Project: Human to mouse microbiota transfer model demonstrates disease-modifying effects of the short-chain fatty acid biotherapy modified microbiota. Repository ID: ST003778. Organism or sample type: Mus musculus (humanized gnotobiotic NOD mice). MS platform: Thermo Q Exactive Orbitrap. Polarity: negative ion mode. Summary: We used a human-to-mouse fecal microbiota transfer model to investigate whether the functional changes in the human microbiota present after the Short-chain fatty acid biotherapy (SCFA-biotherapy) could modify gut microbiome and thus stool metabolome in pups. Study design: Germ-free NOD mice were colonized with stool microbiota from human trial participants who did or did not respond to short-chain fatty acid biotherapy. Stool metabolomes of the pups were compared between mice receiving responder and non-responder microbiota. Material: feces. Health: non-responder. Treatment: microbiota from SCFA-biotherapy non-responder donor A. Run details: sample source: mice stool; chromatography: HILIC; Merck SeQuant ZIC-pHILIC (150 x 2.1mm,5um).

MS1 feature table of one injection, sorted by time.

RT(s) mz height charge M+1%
53 106.0408 9.4e5 1 5
77 106.0408 1.1e6 1 6
77 107.0360 2.3e5 - -
77 109.0405 2.1e5 - -
134 106.0408 7.8e5 - -
175 713.4725 3.1e5 1 33
176 487.3048 9.0e5 1 31
183 714.5067 9.2e5 - -
183 925.5108 4.0e5 - -
183 469.6461 2.5e5 - -
183 463.7650 2.3e5 - -
183 1019.5014 2.2e5 - -
183 897.4874 2.0e5 - -
184 509.7491 5.1e5 - -
184 454.3635 3.8e5 - -
184 627.4403 3.0e5 - -
184 316.1442 2.6e5 - -
185 450.3337 2.3e5 - -
186 575.4653 1.4e6 - -
186 923.5036 1.4e6 - -
186 529.6414 1.2e6 - -
186 495.3479 7.9e5 - -
186 588.4677 7.4e5 - -
186 617.4645 5.9e5 - -
186 482.3359 3.9e5 - -
186 387.1552 3.6e5 - -
186 551.4667 3.4e5 - -
186 313.2173 3.1e5 - -
186 96.1694 2.6e5 - -
186 357.1971 2.3e5 - -
187 738.5072 1.9e6 - -
187 552.4627 1.2e6 - -
187 448.2411 8.4e5 - -
187 737.5233 7.6e5 - -
187 592.4657 7.1e5 - -
187 453.8596 7.1e5 - -
187 661.3592 5.5e5 - -
187 423.2325 5.1e5 - -
187 474.2557 3.7e5 2 82
187 545.3138 3.4e5 - -
187 449.7498 3.1e5 - -
187 435.2323 2.6e5 - -
188 463.2883 1.8e6 - -
188 573.4513 1.4e6 - -
188 566.4778 1.3e6 - -
188 326.2248 1.0e6 - -
188 653.4561 6.9e5 1 67
188 589.4449 5.6e5 - -
188 602.4446 5.3e5 - -
188 486.2564 3.8e5 - -
188 446.3340 3.8e5 - -
189 475.2879 2.2e6 1 50
189 462.2535 1.8e6 - -
189 631.4919 1.0e6 - -
189 509.2491 8.6e5 - -
189 381.3366 8.4e5 - -
189 366.3453 4.4e5 - -
189 286.7238 3.4e5 - -
190 492.3215 1.5e6 - -
190 100.9853 1.4e6 - -
190 543.2987 7.3e5 - -
190 576.4690 6.5e5 - -
190 542.3225 4.3e5 - -
191 574.4519 1.6e6 - -
191 524.3090 1.2e6 - -
191 563.3336 1.0e6 - -
191 639.4951 2.3e6 - -
191 527.3033 2.3e6 - -
191 479.2821 2.2e6 - -
191 321.1084 1.1e6 - -
191 535.3066 1.0e6 - -
191 453.3580 1.0e6 - -
191 312.2990 7.7e5 - -
192 478.3064 2.7e6 - -
192 566.3508 2.6e6 - -
192 592.2941 2.1e6 - -
192 660.3561 1.8e6 - -
192 286.2221 1.1e6 - -
193 582.3464 2.3e6 - -
193 541.3191 1.5e6 - -
193 339.3263 1.4e6 - -
194 537.3221 1.9e6 - -
194 525.3238 1.9e6 - -
196 355.2639 2.3e6 - -
197 441.3005 2.5e6 - -
199 280.6030 2.7e6 - -
210 92.0653 2.3e6 - -
210 269.2119 2.6e6 - -
214 327.2488 2.4e6 - -
215 261.1131 2.2e6 - -
217 235.1699 2.1e6 - -
218 489.2791 2.5e6 - -
218 270.1270 2.4e6 - -
219 373.2380 2.3e6 - -
220 337.3110 2.4e6 - -
221 399.2752 1.9e6 - -
222 322.7447 2.7e6 - -
222 227.1194 2.2e6 - -
222 507.2734 2.2e6 - -
222 283.1910 1.9e6 - -
222 355.2640 1.6e6 - -
223 499.1571 2.1e6 - -
224 472.3505 2.3e6 - -
224 494.2570 2.2e6 - -
224 275.2009 1.7e6 - -
225 235.1701 2.4e6 - -
225 279.5965 2.2e6 - -
227 377.2328 2.2e6 - -
228 388.1789 2.2e6 - -
229 464.3131 2.2e6 - -
229 552.3360 2.5e6 - -
229 369.2637 1.7e6 - -
229 479.3200 1.7e6 - -
230 327.2479 1.8e6 - -
231 469.2904 2.1e6 - -
233 471.3125 1.8e6 - -
234 262.1222 1.7e6 - -
235 294.1474 2.6e6 - -
236 459.3455 1.9e6 - -
236 510.2528 1.6e6 - -
236 94.9803 1.5e6 - -
237 475.3408 2.5e6 - -
237 495.3077 2.0e6 - -
238 330.1337 2.5e6 - -
239 461.3276 1.4e6 - -
239 199.1337 2.2e6 - -
240 281.2896 2.5e6 - -
241 143.1074 2.4e6 - -
242 504.3397 2.4e6 - -
242 327.2525 1.9e6 - -
242 285.2702 1.7e6 - -
243 465.2662 2.1e6 - -
244 560.4753 2.6e6 - -
244 275.2013 2.2e6 - -
244 265.1451 1.8e6 - -
244 493.3304 1.8e6 - -
245 330.2345 2.2e6 - -
245 488.2750 2.0e6 - -
246 312.2279 1.9e6 - -
247 391.1795 2.0e6 - -
247 251.2013 1.8e6 - -
248 330.1337 2.5e6 - -
248 487.3065 2.4e6 - -
248 439.1855 2.0e6 - -
248 369.2633 1.9e6 - -
249 461.3619 2.2e6 - -
249 226.6134 2.0e6 - -
249 337.3111 1.7e6 - -
249 269.2116 1.5e6 - -
251 254.1114 2.1e6 - -
251 186.0805 1.6e6 - -
252 450.2599 2.1e6 - -
252 363.2172 1.8e6 - -
254 281.1974 2.6e6 - -
254 494.2962 1.7e6 - -
254 328.1608 1.6e6 - -
254 275.2016 1.4e6 - -
255 219.1749 2.7e6 - -
255 255.6343 2.3e6 - -
255 349.0019 1.6e6 - -
256 634.5113 2.5e6 - -
257 464.3129 2.1e6 - -
257 259.2061 1.5e6 - -
257 195.0857 2.2e6 - -
257 529.2808 2.0e6 - -
257 94.9803 1.9e6 - -
257 463.3418 1.8e6 - -
257 233.1014 1.7e6 - -
257 244.6230 1.4e6 - -
257 327.2491 1.3e6 - -
258 555.3170 2.2e6 - -
259 471.3128 2.3e6 - -
259 461.3625 2.1e6 - -
259 262.1400 1.7e6 - -
260 283.1888 2.6e6 - -
260 462.2982 2.3e6 - -
261 247.1621 2.7e6 - -
262 242.1067 1.9e6 - -
262 327.2522 1.3e6 - -
263 264.1375 2.4e6 - -
263 425.2508 2.3e6 - -
263 475.3401 1.9e6 - -
263 390.2004 1.6e6 - -
264 407.2066 1.7e6 - -
265 511.3258 1.9e6 - -
266 257.1654 2.4e6 - -
266 349.0016 2.3e6 - -
266 392.2886 2.1e6 - -
266 275.2014 1.6e6 - -
267 605.4051 2.7e6 - -
267 486.2229 2.6e6 - -
267 171.1386 2.1e6 - -
267 281.2059 1.9e6 - -
267 371.2428 1.5e6 - -
267 197.1181 1.5e6 - -
267 256.6399 1.2e6 - -
267 460.7858 2.7e6 - -
268 394.2274 2.4e6 - -
268 619.4221 1.4e6 - -
269 255.1598 2.7e6 - -
269 395.1641 2.4e6 - -
269 439.1852 1.8e6 - -
269 277.1558 1.3e6 - -
270 268.2355 1.3e6 - -
271 410.2267 2.4e6 - -
271 359.1882 1.9e6 - -
272 512.8348 2.4e6 - -
273 294.6492 2.7e6 - -
275 143.1074 2.5e6 - -
275 287.2223 2.4e6 - -
275 477.3574 2.2e6 - -
276 941.5088 2.7e6 - -
276 447.3112 2.4e6 - -
276 459.3750 2.2e6 - -
276 258.1508 1.7e6 - -
276 410.2888 1.7e6 - -
276 95.9516 1.4e6 - -
276 182.0455 2.4e6 - -
276 500.2720 2.4e6 - -
276 440.2674 2.2e6 - -
276 249.1626 1.8e6 - -
277 441.1941 2.1e6 - -
278 303.0898 2.3e6 - -
278 529.2669 2.3e6 - -
278 463.3054 2.2e6 - -
278 129.0554 1.5e6 - -
279 619.2968 2.8e6 - -
279 450.2967 2.1e6 - -
279 229.1551 2.0e6 - -
279 203.1286 1.7e6 - -
280 389.2519 2.4e6 - -
280 601.2867 2.1e6 - -
280 271.1294 1.9e6 - -
280 257.1616 1.6e6 - -
280 199.0884 1.4e6 - -
281 225.1131 2.7e6 - -
281 164.1128 2.6e6 - -
281 128.0351 2.6e6 - -
281 461.2892 2.5e6 - -
281 241.1146 2.5e6 - -
281 203.0831 2.5e6 - -
281 183.1023 2.5e6 - -
281 181.5858 2.5e6 - -
281 369.2278 2.4e6 - -
281 373.1670 2.4e6 - -
281 425.2186 2.3e6 - -
281 163.1050 2.3e6 - -
281 256.6396 2.1e6 - -
281 271.1550 2.0e6 - -
281 349.2014 1.9e6 - -
281 265.1444 1.7e6 - -
281 95.9515 1.6e6 - -
281 376.1819 1.6e6 - -
281 330.2359 1.6e6 - -
282 469.2249 2.8e6 - -
282 235.1518 2.6e6 - -
282 275.1307 2.6e6 - -
282 252.5720 2.5e6 - -
282 381.2271 2.2e6 - -
282 244.6051 2.0e6 - -
282 231.5872 1.9e6 - -
282 401.2171 1.9e6 - -
282 199.1339 1.5e6 - -
283 272.1356 2.4e6 - -
283 295.1298 1.3e6 - -
285 481.2990 2.0e6 - -
285 155.1074 1.4e6 - -
286 112.9853 1.0e6 - -
286 242.0899 1.4e6 - -
286 649.3446 1.2e6 - -
286 306.2515 1.2e6 - -
286 305.1072 1.0e6 - -
286 580.3243 9.6e5 - -
287 436.2823 1.8e6 - -
287 466.3046 1.3e6 - -
287 459.3747 1.1e6 - -
288 313.1078 2.1e6 - -
288 225.1605 1.5e6 - -
288 463.3055 1.5e6 - -
288 441.1942 1.2e6 - -
288 536.2655 1.2e6 - -
288 371.2182 8.8e5 - -
289 283.1964 2.2e6 - -
289 584.3550 1.4e6 - -
289 475.3701 8.4e5 - -
290 329.1040 1.8e6 - -
290 472.3505 1.8e6 - -
290 252.5722 1.1e6 - -
290 241.1334 1.0e6 - -
290 93.3089 5.3e5 - -
291 490.3606 2.5e6 - -
291 557.3297 1.2e6 - -
292 392.2880 1.6e6 - -
292 100.9852 1.1e6 - -
292 479.2993 1.0e6 - -
293 352.1216 1.4e6 - -
293 527.3202 1.3e6 - -
293 447.3106 1.3e6 - -
294 520.8316 2.0e6 - -
294 283.6643 1.2e6 - -
295 340.1587 2.3e6 - -
295 283.1881 1.7e6 - -
295 341.1057 1.6e6 - -
295 325.2018 1.1e6 - -
295 166.0540 6.6e5 - -
295 380.1749 1.9e6 - -
295 277.1556 1.8e6 - -
295 415.1841 1.5e6 - -
296 563.3216 1.7e6 - -
296 252.5722 1.2e6 - -
296 219.1749 1.1e6 - -
297 330.2028 2.6e6 - -
297 231.5875 2.4e6 - -
297 272.1358 2.2e6 - -
297 227.1544 1.6e6 - -
297 335.1616 1.0e6 - -
297 129.0918 1.0e6 - -
298 401.2167 2.8e6 - -
298 367.2123 2.7e6 - -
298 407.7812 2.3e6 - -
298 115.0762 2.0e6 - -
298 183.1024 2.0e6 - -
298 481.3153 2.0e6 - -
298 544.2591 1.9e6 - -
298 466.2921 1.9e6 - -
298 487.2893 1.8e6 - -
298 264.6368 1.6e6 - -
298 335.2224 1.6e6 - -
298 244.6055 1.5e6 - -
298 227.5814 1.4e6 - -
298 501.2645 1.3e6 - -
298 314.2085 1.3e6 - -
298 269.1756 1.3e6 - -
298 211.0974 1.0e6 - -
298 101.8203 8.1e5 - -
299 248.0922 2.7e6 - -
299 425.2180 2.4e6 - -
299 546.2742 2.3e6 - -
299 355.1758 2.2e6 - -
299 403.2323 2.1e6 - -
299 224.6083 2.0e6 - -
299 408.1476 2.0e6 - -
299 529.2662 2.0e6 - -
299 379.2484 1.9e6 - -
299 592.2250 1.9e6 - -
299 289.1653 1.8e6 - -
299 440.2095 1.7e6 - -
299 255.1601 1.7e6 - -
299 362.1648 1.6e6 - -
299 313.1653 1.6e6 - -
299 246.1114 1.6e6 - -
299 389.2534 1.6e6 - -
299 253.1198 1.5e6 - -
299 219.5875 1.4e6 - -
299 357.2125 1.4e6 - -
299 353.1959 1.4e6 - -
299 275.1864 1.3e6 - -
299 214.1082 1.2e6 - -
299 277.1217 1.1e6 - -
299 261.1134 1.1e6 - -
299 200.0928 1.0e6 - -
299 457.1883 1.0e6 - -
299 209.1180 9.5e5 - -
299 199.0972 6.5e5 - -
300 225.1135 2.7e6 - -
300 271.1548 2.5e6 - -
300 315.1807 2.5e6 - -
300 407.1759 2.3e6 - -
300 319.1315 2.3e6 - -
300 174.0971 2.2e6 - -
300 393.2639 2.0e6 - -
300 319.2124 1.9e6 - -
300 465.2352 1.9e6 - -
300 450.2237 1.9e6 - -
300 317.1145 1.7e6 - -
300 271.1295 1.7e6 - -
300 237.1132 1.7e6 - -
300 309.1457 1.7e6 - -
300 202.1285 1.5e6 - -
300 387.1487 1.5e6 - -
300 201.1130 1.5e6 - -
300 300.1406 1.4e6 - -
300 202.0754 1.4e6 - -
300 327.1809 1.4e6 - -
300 207.0858 1.4e6 - -
300 351.2169 1.3e6 - -
300 539.2492 1.3e6 - -
300 319.0739 1.2e6 - -
300 435.1768 1.1e6 - -
300 127.0763 1.0e6 - -
300 324.1572 9.1e5 - -
300 180.1079 8.4e5 - -
301 393.1669 2.7e6 - -
301 318.1499 2.2e6 - -
301 157.0867 1.9e6 - -
301 300.1926 1.8e6 - -
301 185.1056 1.6e6 - -
301 266.1270 1.4e6 - -
301 278.1032 1.4e6 - -
301 409.2591 1.2e6 - -
